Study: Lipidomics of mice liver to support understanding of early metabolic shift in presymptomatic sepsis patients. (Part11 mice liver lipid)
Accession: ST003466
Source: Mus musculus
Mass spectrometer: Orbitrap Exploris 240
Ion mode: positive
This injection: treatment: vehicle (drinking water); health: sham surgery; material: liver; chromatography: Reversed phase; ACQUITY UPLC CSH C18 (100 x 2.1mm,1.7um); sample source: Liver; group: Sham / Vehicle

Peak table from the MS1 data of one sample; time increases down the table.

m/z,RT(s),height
968.864,986,1.3e6
528.411,986,3.1e5
646.474,986,3.1e5
426.343,986,2.8e5
732.543,986,1.9e5
798.262,986,1.7e5
954.847,987,1.0e6
1174.830,987,7.4e5
991.736,987,2.5e5
396.332,987,2.2e5
947.741,988,1.1e6
1178.827,988,2.9e5
752.562,988,2.3e5
644.495,988,1.5e5
971.747,990,1.8e5
978.845,990,1.6e5
1010.807,990,1.5e5
956.777,990,1.5e5
810.755,991,5.7e5
705.583,991,3.2e5
973.762,991,2.0e5
831.684,991,1.6e5
883.715,991,1.6e5
866.818,992,4.1e5
815.710,992,3.7e5
836.770,992,2.9e5
957.789,992,2.7e5
862.786,992,4.2e5
867.742,992,2.6e5
687.547,993,3.9e5
671.574,993,3.0e5
1008.894,993,2.2e5
1320.158,993,1.6e5
888.802,994,9.4e5
893.757,994,5.7e5
914.816,994,5.2e5
945.867,994,4.0e5
909.731,994,3.6e5
971.883,994,2.0e5
1211.340,994,1.8e5
919.772,994,3.5e5
935.746,994,2.2e5
948.751,997,1.6e5
774.567,999,2.4e5
1248.850,1000,3.1e5
521.328,1000,1.7e5
660.489,1000,1.5e5
797.927,1000,1.5e5
824.770,1000,1.4e6
871.715,1000,8.2e5
829.725,1000,7.4e5
892.833,1000,6.7e5
704.517,1000,2.3e5
875.649,1000,1.8e5
203.086,1000,1.7e5
759.902,1000,1.7e5
424.897,1000,1.5e5
966.730,1000,1.5e5
880.832,1001,1.1e6
866.819,1001,4.3e5
845.699,1001,3.0e5
774.690,1001,2.2e5
869.147,1001,1.9e5
1034.678,1001,1.8e5
817.608,1001,1.7e5
743.545,1001,1.7e5
896.655,1001,1.6e5
936.568,1001,1.6e5
832.609,1001,1.6e5
731.536,1001,1.5e5
777.576,1001,1.5e5
543.340,1001,1.4e5
202.078,1002,1.0e6
949.761,1002,9.8e5
943.844,1002,2.6e5
724.538,1002,2.4e5
662.833,1002,2.1e5
778.915,1002,1.8e5
740.221,1002,1.8e5
753.559,1002,1.8e5
272.944,1002,1.6e5
908.549,1002,1.5e5
933.788,1002,1.6e6
970.880,1002,8.0e5
956.863,1002,7.6e5
709.516,1002,1.8e5
587.366,1002,1.7e5
955.850,1003,2.5e5
897.667,1003,1.5e5
959.806,1004,1.5e5
890.815,1009,2.4e5
843.742,1009,2.1e5
894.848,1010,3.9e5
838.786,1010,3.5e5
972.896,1010,1.9e5
864.800,1010,1.7e5
1322.869,1010,2.1e5
1337.264,1011,3.0e5
916.829,1011,2.2e5
675.678,1012,1.5e6
680.634,1012,8.0e5
1354.251,1012,5.1e5
696.608,1012,4.1e5
1332.319,1012,2.8e5
1026.996,1012,2.2e5
1316.295,1012,1.9e5
1331.233,1012,4.6e5
1326.278,1012,4.1e5
703.709,1012,3.7e5
717.725,1012,1.6e5
930.848,1016,6.6e5
909.788,1016,6.3e5
960.895,1016,5.9e5
986.910,1016,3.7e5
935.804,1016,3.7e5
946.880,1016,2.1e5
951.778,1016,2.0e5
904.832,1017,9.7e5
878.817,1017,5.4e5
857.757,1017,4.2e5
925.762,1017,3.6e5
934.878,1017,3.5e5
883.772,1017,3.0e5
956.862,1017,2.2e5
899.745,1017,1.7e5
852.801,1018,6.1e5
908.864,1018,4.4e5
873.730,1018,2.0e5
1434.897,1024,2.1e5
880.832,1033,4.8e5
885.789,1033,2.9e5
936.895,1033,2.8e5
908.863,1047,3.1e5
964.927,1047,2.4e5
913.819,1047,2.1e5
936.895,1059,1.5e5
473.377,1097,1.7e5
759.902,1100,1.6e5
459.362,1101,1.6e5
389.397,1104,1.2e6
759.572,1104,1.1e6
810.602,1104,9.9e5
371.241,1104,7.7e5
784.581,1104,7.7e5
721.579,1104,5.6e5
769.559,1104,4.2e5
710.395,1104,4.1e5
338.342,1104,3.9e5
809.591,1104,3.8e5
548.504,1104,3.3e5
616.463,1104,2.6e5
424.363,1104,2.4e5
540.447,1104,2.3e5
615.491,1104,2.2e5
744.552,1104,2.1e5
750.556,1104,2.0e5
758.665,1104,2.0e5
716.437,1104,1.9e5
584.473,1104,1.8e5
744.653,1104,1.7e5
776.573,1104,1.5e5
836.622,1104,1.5e5
598.453,1104,1.4e5
331.248,1150,1.8e5
782.084,1163,1.6e5
372.244,1167,1.6e5
228.105,1185,9.1e5
245.100,1186,2.3e5
840.126,1207,1.5e5
218.920,1218,1.7e5
569.434,1224,1.5e5
685.436,1226,2.6e5
294.939,1239,2.4e5
722.582,1246,2.5e5
243.942,1255,2.6e5
277.910,1256,1.6e5
345.898,1257,1.6e5
216.923,1258,5.2e5
420.885,1258,3.2e5
488.873,1258,2.3e5
217.105,1259,2.5e5
352.898,1259,2.5e5
556.860,1259,2.2e5
624.847,1259,2.0e5
692.835,1259,1.9e5
272.944,1260,5.4e5
295.957,1260,3.9e5
476.907,1260,2.1e5
340.932,1260,1.7e5
310.009,1260,1.6e5
362.926,1261,6.5e5
408.919,1261,3.5e5
440.870,1261,1.6e5
378.900,1261,1.5e5
430.914,1262,9.5e5
566.889,1262,6.8e5
498.901,1262,6.0e5
634.876,1262,5.2e5
702.864,1262,4.1e5
395.411,1262,3.3e5
